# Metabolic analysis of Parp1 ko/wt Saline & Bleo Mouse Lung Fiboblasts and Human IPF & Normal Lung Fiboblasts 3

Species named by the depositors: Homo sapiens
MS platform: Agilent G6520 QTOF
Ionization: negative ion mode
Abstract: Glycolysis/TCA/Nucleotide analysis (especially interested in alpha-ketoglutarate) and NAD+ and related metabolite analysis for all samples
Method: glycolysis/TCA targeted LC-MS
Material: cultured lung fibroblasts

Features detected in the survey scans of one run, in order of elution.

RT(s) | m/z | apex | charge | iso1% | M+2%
1955 | 130.087 | 6.0e2 | - | - | -
1956 | 293.175 | 8.3e2 | - | - | -
1956 | 968.998 | 5.6e2 | - | - | -
1957 | 325.017 | 8.0e2 | - | - | -
1957 | 329.090 | 6.4e2 | - | - | -
1957 | 249.974 | 6.2e2 | - | - | -
1957 | 999.022 | 6.2e2 | - | - | -
1957 | 197.807 | 5.8e2 | - | - | -
1958 | 303.232 | 7.4e2 | - | - | -
1960 | 785.975 | 1.3e3 | - | - | -
1960 | 143.108 | 1.3e3 | - | - | -
1960 | 305.016 | 1.0e3 | - | - | -
1960 | 286.106 | 6.8e2 | - | - | -
1960 | 276.050 | 6.5e2 | - | - | -
1960 | 757.978 | 6.4e2 | - | - | -
1961 | 121.035 | 9.4e2 | - | - | -
1961 | 209.067 | 8.0e2 | - | - | -
1961 | 199.171 | 5.8e2 | - | - | -
1964 | 357.932 | 6.4e2 | - | - | -
1965 | 293.178 | 7.6e2 | - | - | -
1965 | 316.063 | 7.1e2 | - | - | -
1965 | 195.905 | 5.7e2 | - | - | -
1966 | 253.218 | 1.2e3 | - | - | -
1966 | 257.924 | 7.2e2 | - | - | -
1966 | 423.089 | 5.9e2 | - | - | -
1968 | 999.010 | 7.1e2 | - | - | -
1969 | 250.037 | 5.9e2 | - | - | -
1969 | 339.034 | 5.8e2 | - | - | -
1970 | 121.031 | 1.0e3 | - | - | -
1971 | 151.054 | 7.9e2 | - | - | -
1971 | 116.073 | 6.5e2 | - | - | -
1971 | 981.707 | 5.9e2 | - | - | -
1973 | 116.973 | 1.2e3 | - | - | -
1974 | 299.002 | 8.6e2 | - | - | -
1974 | 345.087 | 8.1e2 | - | - | -
1975 | 271.082 | 7.2e2 | - | - | -
1975 | 757.980 | 6.7e2 | - | - | -
1975 | 312.905 | 6.6e2 | - | - | -
1976 | 183.004 | 7.9e2 | - | - | -
1977 | 608.105 | 6.9e2 | - | - | -
1977 | 187.099 | 6.5e2 | - | - | -
1978 | 121.036 | 1.2e3 | - | - | -
1979 | 129.093 | 7.3e2 | - | - | -
1979 | 195.905 | 6.2e2 | - | - | -
1980 | 388.817 | 5.8e2 | - | - | -
1980 | 242.176 | 5.6e2 | - | - | -
1981 | 143.106 | 1.2e3 | - | - | -
1981 | 235.182 | 9.6e2 | - | - | -
1982 | 271.085 | 7.8e2 | - | - | -
1982 | 199.169 | 7.0e2 | - | - | -
1983 | 265.147 | 6.0e2 | - | - | -
1984 | 725.514 | 7.0e2 | - | - | -
1984 | 709.942 | 6.0e2 | - | - | -
1984 | 724.482 | 5.9e2 | 2 | 84 | -
1985 | 116.971 | 1.4e3 | - | - | -
1985 | 935.962 | 1.1e3 | - | - | -
1985 | 305.020 | 1.1e3 | - | - | -
1985 | 884.004 | 7.6e2 | - | - | -
1985 | 305.247 | 7.5e2 | - | - | -
1985 | 195.031 | 7.0e2 | - | - | -
1985 | 345.009 | 6.7e2 | - | - | -
1985 | 225.079 | 6.3e2 | - | - | -
1985 | 960.990 | 6.3e2 | - | - | -
1985 | 828.983 | 6.0e2 | - | - | -
1985 | 1006.979 | 5.6e2 | - | - | -
1986 | 211.066 | 7.0e2 | - | - | -
1987 | 281.247 | 1.5e3 | - | - | -
1987 | 174.991 | 8.7e2 | - | - | -
1988 | 142.020 | 6.8e2 | - | - | -
1989 | 177.041 | 7.2e2 | - | - | -
1989 | 174.955 | 7.1e2 | - | - | -
1989 | 325.013 | 6.7e2 | - | - | -
1989 | 725.504 | 6.3e2 | - | - | -
1989 | 316.059 | 6.0e2 | - | - | -
1990 | 330.917 | 9.3e2 | - | - | -
1991 | 345.086 | 8.0e2 | - | - | -
1991 | 151.051 | 6.1e2 | - | - | -
1994 | 271.156 | 6.5e2 | - | - | -
1994 | 984.995 | 6.0e2 | - | - | -
1995 | 305.016 | 7.8e2 | - | - | -
1995 | 269.244 | 7.8e2 | - | - | -
1996 | 209.932 | 6.1e2 | - | - | -
1997 | 312.904 | 6.6e2 | - | - | -
1997 | 181.002 | 6.4e2 | - | - | -
1998 | 298.998 | 6.9e2 | - | - | -
1998 | 265.148 | 5.8e2 | - | - | -
1998 | 983.243 | 5.7e2 | - | - | -
1999 | 978.974 | 9.8e2 | - | - | -
1999 | 339.030 | 7.1e2 | - | - | -
2000 | 121.033 | 1.3e3 | - | - | -
2000 | 235.179 | 1.2e3 | - | - | -
2000 | 209.070 | 6.7e2 | - | - | -
2001 | 263.052 | 1.4e3 | - | - | -
2001 | 286.912 | 8.7e2 | - | - | -
2001 | 262.063 | 7.6e2 | - | - | -
2001 | 325.018 | 6.9e2 | - | - | -
2001 | 345.011 | 5.6e2 | - | - | -
2002 | 263.050 | 1.1e3 | - | - | -
2002 | 277.048 | 6.2e2 | - | - | -
2002 | 142.020 | 5.7e2 | - | - | -
